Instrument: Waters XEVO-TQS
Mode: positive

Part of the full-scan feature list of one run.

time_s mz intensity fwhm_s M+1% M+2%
22 760.073 9.1e6 17 - -
22 571.258 8.8e6 23 - -
30 760.009 8.5e6 64 - -
33 362.857 8.0e6 83 - -
36 686.403 9.0e6 45 - -
36 686.211 8.3e6 35 - -
39 513.525 1.0e7 26 - -
39 709.957 8.9e6 25 - -
45 611.453 9.4e6 83 - -
45 305.572 8.6e6 19 - -
49 157.721 9.7e6 28 - -
49 536.055 9.0e6 22 - -
52 757.257 8.5e6 28 - -
52 612.157 7.5e6 28 - -
55 571.002 8.2e6 55 - -
55 326.566 8.1e6 22 - -
58 612.029 9.2e6 44 - -
61 571.066 1.0e7 35 - -
61 571.258 8.3e6 120 - -
64 335.015 8.1e6 19 - -
68 686.275 1.0e7 102 - -
68 389.227 9.6e6 89 - -
68 363.241 8.5e6 57 - -
71 535.607 9.2e6 41 - -
71 542.583 7.1e6 16 - -
74 535.991 8.5e6 73 - -
74 687.107 8.2e6 22 - -
74 759.305 8.1e6 89 - -
77 541.815 8.7e6 41 - -
80 388.971 8.6e6 51 - -
80 686.339 8.1e6 51 - -
80 158.041 8.1e6 22 - -
83 325.734 8.8e6 73 - -
83 686.659 8.5e6 47 - -
83 687.043 7.3e6 38 - -
87 611.709 1.0e7 22 - -
87 430.318 9.1e6 109 - -
87 760.137 8.8e6 25 - -
90 686.403 8.5e6 22 - -
90 513.525 8.4e6 85 - -
90 335.207 7.9e6 25 - -
90 389.355 7.9e6 92 - -
93 570.746 1.1e7 200 - -
93 430.062 9.0e6 155 - -
93 516.725 8.5e6 127 - -
93 326.566 8.0e6 35 - -
93 686.531 7.7e6 41 - -
93 335.015 7.6e6 54 - -
96 267.681 9.1e6 142 - -
96 571.194 8.7e6 66 - -
96 335.079 8.5e6 22 - -
96 571.066 8.3e6 73 - -
96 408.045 7.8e6 28 - -
96 305.572 7.7e6 22 - -
99 429.998 9.2e6 213 - -
99 334.759 8.8e6 73 - -
99 686.851 8.7e6 35 - -
102 569.722 6.9e6 19 - -
106 429.934 8.0e6 63 - -
109 388.971 9.6e6 111 - -
112 362.985 8.9e6 44 - -
112 571.002 8.0e6 89 - -
115 571.386 9.2e6 22 - -
115 335.143 9.0e6 60 - -
115 571.514 7.6e6 32 - -
125 335.271 8.9e6 51 - -
128 584.123 9.9e6 25 - -
128 430.382 8.3e6 32 - -
131 268.513 8.3e6 41 - -
134 759.753 7.4e6 47 - -
137 362.857 8.5e6 89 - -
137 571.130 7.7e6 82 - -
137 571.194 7.6e6 38 - -
140 363.113 1.0e7 73 - -
140 571.450 7.4e6 16 - -
140 759.369 7.2e6 19 - -
144 571.386 8.1e6 38 - -
144 759.945 7.7e6 73 - -
147 584.443 9.5e6 35 - -
147 430.318 8.8e6 57 - -
150 388.907 9.1e6 180 - -
150 710.469 7.4e6 25 - -
150 710.341 7.2e6 19 - -
153 540.087 7.4e6 22 - -
156 759.689 8.4e6 54 - -
156 389.227 8.3e6 89 - -
159 542.519 9.5e6 101 - -
163 305.572 8.1e6 111 - -
163 798.220 7.5e6 47 - -
166 584.123 9.3e6 85 - -
166 584.379 8.7e6 54 - -
166 584.251 7.0e6 19 - -
172 325.798 9.1e6 28 - -
172 571.450 7.4e6 32 - -
175 540.279 7.8e6 38 - -
175 540.471 7.3e6 22 - -
182 490.355 7.3e6 22 - -
185 542.519 8.0e6 35 - -
185 760.009 7.2e6 35 - -
191 750.984 7.6e6 57 - -
